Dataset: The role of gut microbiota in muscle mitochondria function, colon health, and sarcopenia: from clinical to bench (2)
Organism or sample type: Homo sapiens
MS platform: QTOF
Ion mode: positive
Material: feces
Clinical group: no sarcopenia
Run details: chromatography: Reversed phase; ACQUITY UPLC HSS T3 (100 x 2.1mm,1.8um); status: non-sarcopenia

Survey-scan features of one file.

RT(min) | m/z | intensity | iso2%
3.64 | 87.044 | 7.2e2 | -
3.64 | 215.082 | 4.2e2 | -
3.64 | 85.065 | 4.0e2 | -
3.64 | 98.962 | 3.6e2 | -
3.65 | 241.104 | 6.0e2 | -
3.65 | 309.180 | 5.5e2 | -
3.65 | 257.139 | 3.5e2 | -
3.65 | 139.075 | 3.0e2 | -
3.65 | 262.981 | 2.8e2 | -
3.65 | 325.175 | 1.4e3 | -
3.65 | 347.157 | 1.2e3 | -
3.65 | 281.136 | 9.3e2 | -
3.65 | 692.403 | 3.8e2 | -
3.65 | 366.226 | 3.5e2 | -
3.65 | 121.101 | 3.2e2 | -
3.66 | 138.092 | 1.2e3 | -
3.66 | 182.081 | 1.2e3 | -
3.66 | 110.097 | 6.5e2 | -
3.66 | 210.111 | 6.3e2 | -
3.66 | 316.189 | 5.3e2 | -
3.66 | 338.206 | 3.5e2 | -
3.67 | 345.141 | 1.5e3 | -
3.67 | 323.160 | 1.3e3 | -
3.67 | 164.071 | 7.1e2 | -
3.67 | 347.206 | 5.9e2 | -
3.67 | 125.096 | 4.5e2 | -
3.67 | 388.214 | 3.8e2 | -
3.67 | 70.981 | 2.8e2 | -
3.69 | 669.308 | 1.5e3 | -
3.69 | 318.181 | 6.9e2 | -
3.69 | 267.158 | 3.1e2 | -
3.70 | 250.180 | 1.3e3 | -
3.70 | 211.133 | 1.2e3 | -
3.70 | 251.174 | 1.0e3 | -
3.70 | 207.100 | 7.5e2 | -
3.70 | 335.232 | 4.8e2 | -
3.70 | 151.112 | 3.7e2 | -
3.70 | 225.111 | 1.3e3 | -
3.70 | 179.107 | 7.5e2 | -
3.70 | 126.091 | 6.2e2 | -
3.70 | 251.126 | 5.9e2 | -
3.70 | 510.268 | 5.7e2 | -
3.70 | 243.122 | 5.0e2 | -
3.70 | 127.075 | 4.6e2 | -
3.71 | 342.170 | 9.3e2 | -
3.71 | 604.353 | 8.7e2 | -
3.71 | 193.122 | 6.5e2 | -
3.71 | 343.172 | 6.2e2 | -
3.71 | 609.308 | 4.9e2 | -
3.71 | 95.086 | 4.9e2 | -
3.71 | 133.102 | 3.7e2 | -
3.72 | 142.976 | 8.0e2 | -
3.72 | 97.065 | 4.0e2 | -
3.72 | 301.115 | 3.8e2 | -
3.72 | 120.080 | 3.2e2 | -
3.73 | 629.312 | 1.2e3 | -
3.74 | 339.154 | 1.1e3 | -
3.74 | 141.040 | 3.6e2 | -
3.75 | 736.429 | 4.5e2 | -
3.75 | 159.992 | 3.1e2 | -
3.75 | 279.166 | 3.9e2 | -
3.75 | 157.974 | 3.9e2 | -
3.76 | 298.128 | 1.5e3 | -
3.76 | 180.978 | 1.2e3 | -
3.76 | 350.175 | 7.9e2 | -
3.76 | 279.120 | 7.4e2 | -
3.76 | 220.169 | 4.6e2 | -
3.77 | 309.131 | 3.8e2 | -
3.77 | 355.183 | 2.6e2 | -
3.78 | 713.333 | 1.4e3 | -
3.78 | 357.698 | 6.8e2 | -
3.78 | 81.070 | 6.7e2 | -
3.79 | 226.144 | 1.5e3 | -
3.79 | 194.118 | 8.6e2 | -
3.79 | 339.186 | 3.6e2 | -
3.79 | 361.174 | 3.3e2 | -
3.79 | 151.075 | 3.0e2 | -
3.80 | 266.137 | 8.9e2 | -
3.80 | 262.981 | 3.8e2 | -
3.80 | 277.157 | 3.7e2 | -
3.80 | 107.086 | 3.6e2 | -
3.80 | 191.107 | 3.1e2 | -
3.80 | 249.110 | 8.3e2 | -
3.80 | 221.116 | 8.2e2 | -
3.80 | 310.162 | 7.7e2 | -
3.80 | 288.180 | 7.4e2 | -
3.80 | 237.110 | 6.2e2 | -
3.80 | 123.081 | 4.4e2 | -
3.80 | 94.041 | 4.1e2 | -
3.80 | 279.162 | 3.3e2 | -
3.81 | 67.054 | 3.7e2 | -
3.82 | 673.338 | 1.2e3 | -
3.82 | 648.378 | 1.1e3 | -
3.82 | 290.195 | 8.1e2 | -
3.82 | 197.117 | 6.3e2 | -
3.82 | 329.187 | 4.7e2 | -
3.82 | 358.270 | 4.2e2 | -
3.82 | 205.122 | 4.1e2 | -
3.82 | 653.333 | 4.1e2 | -
3.82 | 337.701 | 4.0e2 | -
